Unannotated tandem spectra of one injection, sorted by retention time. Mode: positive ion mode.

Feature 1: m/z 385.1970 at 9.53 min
| 105.071 | 52 |
| 135.121 | 56 |
| 149.027 | 34 |
| 188.125 | 38 |
| 189.159 | 28 |
| 195.060 | 27 |
| 234.097 | 27 |
| 249.250 | 27 |
| 284.281 | 28 |
| 297.276 | 40 |
| 324.325 | 100 |
| 343.251 | 49 |
| 345.135 | 43 |
| 367.333 | 44 |

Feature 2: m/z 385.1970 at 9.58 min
| 105.069 | 40 |
| 107.968 | 26 |
| 123.124 | 18 |
| 149.131 | 32 |
| 161.132 | 38 |
| 207.034 | 22 |
| 247.242 | 30 |
| 324.328 | 100 |
| 325.328 | 21 |
| 343.133 | 22 |
| 344.145 | 21 |
| 367.340 | 17 |
| 368.391 | 43 |
| 370.279 | 16 |

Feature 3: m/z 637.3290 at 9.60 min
| 525.178 | 13 |
| 581.243 | 100 |
| 582.245 | 31 |
| 583.245 | 7 |

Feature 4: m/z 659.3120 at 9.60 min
| 133.087 | 26 |
| 172.163 | 23 |
| 177.107 | 39 |
| 284.266 | 29 |
| 289.237 | 19 |
| 383.206 | 25 |
| 405.297 | 20 |
| 530.468 | 21 |
| 551.331 | 77 |
| 607.390 | 100 |
| 607.416 | 27 |
| 617.438 | 25 |
| 618.564 | 19 |
| 621.500 | 27 |

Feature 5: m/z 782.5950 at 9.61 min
| 184.074 | 100 |
| 185.077 | 7 |

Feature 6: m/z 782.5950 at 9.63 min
| 184.074 | 100 |
| 185.076 | 6 |

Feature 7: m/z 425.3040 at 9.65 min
| 281.137 | 6 |
| 301.142 | 7 |
| 315.121 | 5 |
| 365.194 | 41 |
| 366.198 | 10 |
| 385.178 | 100 |
| 386.182 | 22 |
| 387.177 | 7 |

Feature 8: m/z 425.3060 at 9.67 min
| 281.138 | 6 |
| 301.142 | 6 |
| 315.119 | 5 |
| 365.194 | 38 |
| 366.196 | 10 |
| 385.178 | 100 |
| 386.183 | 23 |
| 387.177 | 9 |

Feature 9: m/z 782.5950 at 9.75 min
| 184.074 | 100 |
| 185.077 | 6 |

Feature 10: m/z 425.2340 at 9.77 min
| 281.136 | 9 |
| 301.141 | 5 |
| 343.132 | 6 |
| 365.193 | 42 |
| 366.197 | 10 |
| 385.178 | 100 |
| 386.181 | 23 |
| 387.175 | 6 |

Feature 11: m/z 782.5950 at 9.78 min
| 184.074 | 100 |
| 185.076 | 7 |

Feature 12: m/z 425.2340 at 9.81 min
| 281.134 | 5 |
| 343.132 | 6 |
| 365.195 | 41 |
| 366.199 | 8 |
| 383.238 | 30 |
| 384.238 | 10 |
| 385.179 | 100 |
| 385.234 | 9 |
| 386.183 | 22 |
| 387.179 | 6 |

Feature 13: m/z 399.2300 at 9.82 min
| 57.070 | 22 |
| 156.140 | 100 |
| 185.083 | 25 |
| 199.074 | 37 |
| 243.074 | 58 |
| 283.266 | 22 |
| 296.294 | 39 |
| 300.144 | 32 |
| 357.149 | 25 |

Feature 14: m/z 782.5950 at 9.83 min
| 184.074 | 100 |
| 185.078 | 6 |

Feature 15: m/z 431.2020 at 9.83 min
| 85.101 | 11 |
| 149.024 | 13 |
| 156.139 | 37 |
| 210.092 | 28 |
| 243.073 | 100 |
| 244.080 | 68 |
| 321.143 | 10 |
| 367.239 | 63 |
| 368.238 | 11 |

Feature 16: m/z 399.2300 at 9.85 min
| 57.069 | 36 |
| 129.021 | 40 |
| 139.003 | 38 |
| 156.138 | 100 |
| 157.014 | 31 |
| 185.081 | 75 |
| 199.072 | 90 |
| 243.073 | 65 |
| 283.260 | 59 |
| 296.296 | 80 |
| 299.163 | 39 |
| 311.299 | 52 |
| 357.148 | 90 |
| 358.151 | 39 |

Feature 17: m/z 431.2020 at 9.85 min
| 71.087 | 17 |
| 85.101 | 24 |
| 89.060 | 11 |
| 108.080 | 12 |
| 149.024 | 26 |
| 156.139 | 28 |
| 210.095 | 34 |
| 243.073 | 100 |
| 244.079 | 52 |
| 311.291 | 18 |
| 321.143 | 24 |
| 332.115 | 17 |
| 355.279 | 23 |
| 367.236 | 57 |

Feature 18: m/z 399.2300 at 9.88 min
| 57.070 | 27 |
| 129.021 | 22 |
| 139.001 | 20 |
| 156.139 | 76 |
| 157.013 | 33 |
| 185.079 | 45 |
| 199.073 | 100 |
| 283.264 | 56 |
| 296.294 | 92 |
| 299.161 | 30 |
| 311.294 | 36 |
| 357.147 | 86 |
| 358.151 | 36 |
| 359.213 | 30 |

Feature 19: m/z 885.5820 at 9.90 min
| 547.230 | 27 |
| 548.238 | 13 |
| 575.265 | 37 |
| 576.269 | 12 |
| 591.259 | 71 |
| 592.262 | 24 |
| 607.252 | 100 |
| 608.259 | 46 |
| 609.270 | 67 |
| 610.272 | 19 |
| 804.548 | 24 |
| 857.560 | 12 |
| 869.558 | 40 |
| 870.559 | 19 |

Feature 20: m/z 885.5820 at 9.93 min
| 547.234 | 28 |
| 548.239 | 13 |
| 575.265 | 31 |
| 576.266 | 10 |
| 591.261 | 68 |
| 592.262 | 19 |
| 607.254 | 100 |
| 608.258 | 45 |
| 609.269 | 58 |
| 610.272 | 15 |
| 804.550 | 16 |
| 857.561 | 10 |
| 869.556 | 42 |
| 870.555 | 19 |

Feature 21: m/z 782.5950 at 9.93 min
| 184.074 | 100 |
| 185.077 | 6 |

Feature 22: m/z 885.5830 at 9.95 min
| 547.235 | 36 |
| 548.236 | 12 |
| 575.264 | 36 |
| 576.265 | 16 |
| 591.260 | 66 |
| 592.265 | 23 |
| 607.256 | 100 |
| 608.259 | 48 |
| 609.269 | 61 |
| 610.272 | 19 |
| 804.539 | 17 |
| 857.561 | 9 |
| 869.558 | 35 |
| 870.558 | 21 |

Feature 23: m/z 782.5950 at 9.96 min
| 184.074 | 100 |
| 185.077 | 6 |

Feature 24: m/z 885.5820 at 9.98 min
| 547.234 | 33 |
| 548.235 | 13 |
| 575.265 | 38 |
| 576.268 | 9 |
| 591.258 | 70 |
| 592.261 | 19 |
| 607.254 | 100 |
| 608.259 | 51 |
| 609.271 | 53 |
| 610.270 | 20 |
| 804.551 | 19 |
| 857.545 | 10 |
| 869.555 | 30 |
| 870.558 | 20 |

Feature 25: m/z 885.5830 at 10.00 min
| 547.234 | 32 |
| 548.239 | 11 |
| 575.266 | 32 |
| 576.264 | 13 |
| 591.259 | 60 |
| 592.262 | 22 |
| 607.254 | 100 |
| 608.258 | 46 |
| 609.270 | 49 |
| 610.275 | 14 |
| 804.550 | 24 |
| 857.556 | 11 |
| 869.556 | 28 |
| 870.558 | 19 |

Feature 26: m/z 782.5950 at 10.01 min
| 184.074 | 100 |
| 185.076 | 7 |

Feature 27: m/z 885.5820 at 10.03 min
| 547.237 | 31 |
| 548.236 | 8 |
| 575.263 | 46 |
| 576.270 | 13 |
| 591.261 | 60 |
| 592.264 | 22 |
| 607.255 | 100 |
| 608.257 | 51 |
| 609.270 | 62 |
| 610.269 | 17 |
| 804.553 | 31 |
| 857.565 | 10 |
| 869.558 | 45 |
| 870.561 | 23 |

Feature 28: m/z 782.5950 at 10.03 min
| 184.074 | 100 |
| 185.077 | 6 |

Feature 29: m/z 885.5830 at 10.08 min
| 547.236 | 36 |
| 548.236 | 10 |
| 575.265 | 45 |
| 576.264 | 15 |
| 591.262 | 71 |
| 592.268 | 26 |
| 607.253 | 100 |
| 608.260 | 49 |
| 609.269 | 63 |
| 610.274 | 22 |
| 804.552 | 24 |
| 857.557 | 9 |
| 869.556 | 44 |
| 870.558 | 24 |

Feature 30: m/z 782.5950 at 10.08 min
| 184.074 | 100 |
| 185.078 | 6 |

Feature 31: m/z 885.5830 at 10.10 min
| 547.238 | 36 |
| 548.238 | 13 |
| 575.263 | 41 |
| 576.268 | 13 |
| 591.258 | 70 |
| 592.261 | 20 |
| 607.255 | 100 |
| 608.258 | 42 |
| 609.271 | 48 |
| 610.273 | 21 |
| 804.547 | 24 |
| 857.555 | 9 |
| 869.552 | 32 |
| 870.561 | 24 |

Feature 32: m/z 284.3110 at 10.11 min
| 71.086 | 35 |
| 88.076 | 100 |
| 102.092 | 98 |

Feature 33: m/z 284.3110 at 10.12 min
| 58.073 | 29 |
| 69.069 | 31 |
| 74.060 | 29 |
| 88.076 | 100 |
| 97.100 | 28 |
| 102.092 | 80 |
| 116.104 | 45 |
| 240.235 | 47 |

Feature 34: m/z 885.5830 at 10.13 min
| 547.234 | 32 |
| 575.264 | 49 |
| 576.267 | 9 |
| 591.260 | 70 |
| 592.262 | 18 |
| 607.255 | 100 |
| 608.258 | 52 |
| 609.268 | 65 |
| 610.271 | 17 |
| 804.549 | 25 |
| 869.555 | 44 |
| 870.560 | 19 |

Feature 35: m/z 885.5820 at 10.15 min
| 547.234 | 30 |
| 548.246 | 10 |
| 575.267 | 39 |
| 576.264 | 16 |
| 591.261 | 61 |
| 592.266 | 22 |
| 607.257 | 100 |
| 608.258 | 41 |
| 609.269 | 54 |
| 610.269 | 17 |
| 804.551 | 18 |
| 869.555 | 31 |
| 870.557 | 17 |

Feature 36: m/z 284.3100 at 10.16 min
| 88.078 | 100 |
| 240.232 | 92 |

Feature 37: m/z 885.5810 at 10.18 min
| 547.234 | 24 |
| 575.264 | 52 |
| 576.271 | 18 |
| 591.259 | 70 |
| 592.262 | 22 |
| 607.254 | 100 |
| 608.259 | 37 |
| 609.268 | 62 |
| 610.275 | 16 |
| 804.549 | 18 |
| 869.552 | 46 |
| 870.555 | 20 |

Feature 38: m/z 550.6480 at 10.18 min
| 123.114 | 14 |
| 133.084 | 17 |
| 313.181 | 100 |
| 371.154 | 15 |
| 385.178 | 39 |

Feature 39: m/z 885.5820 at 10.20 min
| 547.235 | 31 |
| 548.237 | 12 |
| 575.265 | 55 |
| 576.266 | 20 |
| 591.260 | 79 |
| 592.261 | 25 |
| 607.253 | 100 |
| 608.259 | 55 |
| 609.270 | 68 |
| 610.272 | 17 |
| 804.554 | 17 |
| 869.558 | 47 |
| 870.566 | 28 |

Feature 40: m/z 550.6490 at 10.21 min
| 133.087 | 16 |
| 177.112 | 12 |
| 313.179 | 100 |
| 314.188 | 12 |
| 371.164 | 25 |
| 385.179 | 38 |
| 537.441 | 14 |

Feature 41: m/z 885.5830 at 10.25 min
| 547.234 | 15 |
| 575.263 | 68 |
| 576.268 | 17 |
| 591.260 | 79 |
| 592.266 | 19 |
| 607.253 | 100 |
| 608.261 | 47 |
| 609.270 | 70 |
| 610.267 | 22 |
| 804.549 | 23 |
| 869.557 | 36 |
| 870.562 | 20 |

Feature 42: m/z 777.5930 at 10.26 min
| 184.074 | 42 |
| 283.259 | 11 |
| 595.471 | 39 |
| 596.467 | 13 |
| 597.486 | 36 |
| 598.488 | 18 |
| 693.466 | 17 |
| 719.463 | 82 |
| 720.466 | 37 |
| 721.478 | 100 |
| 722.481 | 19 |
| 739.577 | 11 |
| 758.569 | 19 |
| 759.556 | 9 |

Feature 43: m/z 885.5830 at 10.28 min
| 547.238 | 29 |
| 575.263 | 54 |
| 576.268 | 23 |
| 591.259 | 56 |
| 592.262 | 18 |
| 607.255 | 100 |
| 608.257 | 39 |
| 609.268 | 61 |
| 610.271 | 22 |
| 804.543 | 18 |
| 869.556 | 39 |
| 870.562 | 20 |

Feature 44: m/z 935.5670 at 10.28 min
| 839.563 | 100 |
| 839.602 | 29 |
| 840.572 | 45 |
| 853.450 | 52 |

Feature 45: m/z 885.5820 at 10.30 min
| 547.235 | 29 |
| 548.238 | 16 |
| 575.264 | 87 |
| 576.267 | 34 |
| 591.260 | 100 |
| 592.263 | 25 |
| 607.254 | 100 |
| 608.259 | 53 |
| 609.269 | 74 |
| 610.272 | 25 |
| 804.547 | 22 |
| 869.556 | 49 |
| 870.560 | 28 |

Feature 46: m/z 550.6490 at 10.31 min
| 313.180 | 100 |
| 314.185 | 7 |
| 371.161 | 13 |
| 385.178 | 17 |
| 495.266 | 10 |

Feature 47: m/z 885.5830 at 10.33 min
| 547.235 | 28 |
| 575.263 | 78 |
| 576.269 | 27 |
| 591.260 | 87 |
| 592.262 | 34 |
| 607.258 | 100 |
| 608.261 | 56 |
| 609.269 | 84 |
| 610.272 | 21 |
| 804.548 | 17 |
| 869.558 | 43 |
| 870.563 | 24 |

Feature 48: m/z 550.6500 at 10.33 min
| 83.086 | 10 |
| 89.058 | 19 |
| 133.087 | 14 |
| 263.195 | 10 |
| 313.180 | 100 |
| 314.182 | 15 |
| 383.166 | 11 |
| 385.175 | 31 |
| 495.271 | 10 |

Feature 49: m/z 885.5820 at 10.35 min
| 547.235 | 29 |
| 575.264 | 89 |
| 576.268 | 26 |
| 591.257 | 79 |
| 592.259 | 27 |
| 607.255 | 100 |
| 608.259 | 56 |
| 609.270 | 73 |
| 610.273 | 25 |
| 804.549 | 21 |
| 869.557 | 50 |
| 870.557 | 34 |

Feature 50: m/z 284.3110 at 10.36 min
| 283.262 | 2 |
| 284.296 | 100 |
| 284.333 | 52 |

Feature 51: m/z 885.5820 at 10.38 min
| 547.242 | 33 |
| 575.263 | 83 |
| 576.268 | 31 |
| 591.259 | 71 |
| 592.263 | 32 |
| 607.254 | 100 |
| 608.260 | 46 |
| 609.268 | 72 |
| 610.271 | 24 |
| 804.548 | 21 |
| 869.554 | 43 |
| 870.559 | 20 |

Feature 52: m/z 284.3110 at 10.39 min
| 240.232 | 100 |

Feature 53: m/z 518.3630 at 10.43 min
| 517.370 | 3 |
| 517.450 | 1 |
| 518.342 | 100 |
| 518.408 | 3 |
| 518.450 | 1 |
| 518.844 | 56 |

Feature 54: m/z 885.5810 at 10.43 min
| 547.234 | 24 |
| 575.263 | 99 |
| 576.263 | 33 |
| 591.262 | 88 |
| 592.262 | 21 |
| 607.256 | 100 |
| 608.259 | 45 |
| 609.270 | 80 |
| 804.550 | 21 |
| 869.552 | 49 |
| 870.562 | 21 |

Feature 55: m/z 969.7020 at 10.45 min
| 969.573 | 1 |
| 969.667 | 100 |
| 969.763 | 3 |

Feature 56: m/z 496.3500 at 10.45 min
| 371.164 | 100 |
| 455.313 | 54 |

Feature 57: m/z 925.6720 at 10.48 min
| 925.548 | 1 |
| 925.642 | 100 |
| 925.734 | 3 |

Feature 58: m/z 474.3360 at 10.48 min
| 307.109 | 23 |
| 363.172 | 100 |
| 419.239 | 31 |

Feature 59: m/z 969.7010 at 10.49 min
| 883.617 | 100 |
| 884.621 | 47 |

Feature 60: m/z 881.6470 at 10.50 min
| 881.530 | 1 |
| 881.617 | 100 |
| 881.708 | 3 |

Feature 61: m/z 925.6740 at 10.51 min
| 839.600 | 100 |

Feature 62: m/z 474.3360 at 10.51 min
| 307.109 | 20 |
| 363.172 | 100 |
| 364.178 | 15 |
| 419.235 | 22 |
| 420.239 | 9 |

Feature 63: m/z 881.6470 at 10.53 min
| 881.617 | 100 |
| 881.703 | 3 |

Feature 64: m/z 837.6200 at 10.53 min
| 837.197 | 1 |
| 837.509 | 1 |
| 837.591 | 100 |
| 837.678 | 3 |

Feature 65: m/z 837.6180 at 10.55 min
| 837.194 | 1 |
| 837.510 | 1 |
| 837.590 | 100 |
| 837.674 | 3 |

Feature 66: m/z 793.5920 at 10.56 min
| 793.476 | 1 |
| 793.564 | 100 |
| 793.648 | 3 |

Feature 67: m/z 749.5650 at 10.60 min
| 669.461 | 100 |

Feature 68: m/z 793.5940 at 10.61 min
| 792.536 | 1 |
| 793.464 | 1 |
| 793.567 | 100 |
| 793.666 | 2 |

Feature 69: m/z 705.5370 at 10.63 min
| 607.392 | 91 |
| 663.451 | 100 |

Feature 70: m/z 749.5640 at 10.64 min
| 669.463 | 100 |
| 670.465 | 43 |

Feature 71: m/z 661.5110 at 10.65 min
| 495.263 | 20 |
| 551.328 | 67 |
| 552.329 | 26 |
| 607.390 | 100 |
| 608.393 | 37 |

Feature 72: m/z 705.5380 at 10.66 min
| 551.328 | 56 |
| 552.336 | 22 |
| 607.389 | 79 |
| 608.400 | 36 |
| 663.455 | 100 |
| 664.456 | 44 |

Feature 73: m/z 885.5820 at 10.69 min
| 575.265 | 100 |
| 576.268 | 34 |
| 591.258 | 35 |
| 607.256 | 68 |
| 608.259 | 30 |
| 609.269 | 49 |
| 869.558 | 26 |

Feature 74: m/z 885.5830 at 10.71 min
| 575.264 | 100 |
| 576.267 | 36 |
| 591.258 | 36 |
| 607.256 | 50 |
| 608.258 | 34 |
| 609.269 | 49 |
| 869.556 | 27 |

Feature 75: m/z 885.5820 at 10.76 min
| 547.269 | 17 |
| 575.265 | 100 |
| 576.267 | 35 |
| 591.260 | 27 |
| 607.256 | 48 |
| 608.257 | 23 |
| 609.267 | 45 |
| 869.554 | 27 |

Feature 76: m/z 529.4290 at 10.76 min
| 105.001 | 19 |
| 133.086 | 19 |
| 291.228 | 17 |
| 345.210 | 19 |
| 487.234 | 100 |
| 488.235 | 41 |
| 489.452 | 21 |
| 491.409 | 40 |

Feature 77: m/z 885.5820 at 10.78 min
| 575.264 | 100 |
| 576.268 | 36 |
| 591.259 | 28 |
| 607.255 | 43 |
| 608.258 | 25 |
| 609.270 | 48 |
| 869.553 | 28 |

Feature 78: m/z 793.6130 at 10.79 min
| 513.354 | 100 |

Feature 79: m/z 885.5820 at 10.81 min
| 575.265 | 100 |
| 576.266 | 35 |
| 591.259 | 33 |
| 607.255 | 51 |
| 608.259 | 20 |
| 609.269 | 39 |
| 869.558 | 22 |

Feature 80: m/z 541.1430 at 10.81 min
| 501.246 | 100 |

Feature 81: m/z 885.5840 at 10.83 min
| 575.265 | 100 |
| 576.268 | 36 |
| 591.263 | 25 |
| 607.254 | 48 |
| 609.268 | 41 |
| 869.554 | 23 |

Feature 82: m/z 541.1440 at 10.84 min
| 501.249 | 100 |

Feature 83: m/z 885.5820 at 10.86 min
| 575.266 | 100 |
| 576.268 | 32 |
| 591.258 | 30 |
| 607.256 | 44 |
| 608.260 | 24 |
| 609.269 | 40 |

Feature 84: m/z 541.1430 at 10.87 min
| 540.513 | 1 |
| 541.121 | 100 |
| 541.189 | 3 |
| 541.373 | 1 |

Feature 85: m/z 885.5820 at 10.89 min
| 575.264 | 100 |
| 576.271 | 32 |
| 591.261 | 29 |
| 607.255 | 47 |
| 609.268 | 38 |
| 869.558 | 30 |

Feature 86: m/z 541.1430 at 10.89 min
| 540.526 | 1 |
| 541.048 | 1 |
| 541.121 | 100 |
| 541.190 | 3 |
| 541.374 | 1 |

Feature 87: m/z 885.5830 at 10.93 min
| 575.265 | 100 |
| 576.269 | 33 |
| 591.258 | 27 |
| 607.253 | 40 |
| 609.271 | 43 |

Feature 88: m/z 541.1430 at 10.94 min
| 540.523 | 1 |
| 541.122 | 100 |
| 541.191 | 3 |
| 541.379 | 1 |

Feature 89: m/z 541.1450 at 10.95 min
| 541.122 | 100 |
| 541.191 | 3 |
| 541.369 | 1 |

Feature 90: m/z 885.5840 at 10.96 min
| 575.265 | 100 |
| 576.266 | 32 |
| 607.255 | 49 |
| 609.269 | 47 |

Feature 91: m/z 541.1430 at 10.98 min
| 541.122 | 100 |
| 541.191 | 3 |

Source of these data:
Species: Camellia sinensis
Study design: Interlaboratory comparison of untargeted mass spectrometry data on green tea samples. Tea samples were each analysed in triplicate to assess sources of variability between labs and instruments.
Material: green tea
Data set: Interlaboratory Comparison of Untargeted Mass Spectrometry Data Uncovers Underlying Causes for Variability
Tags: natural products, green tea, comparison
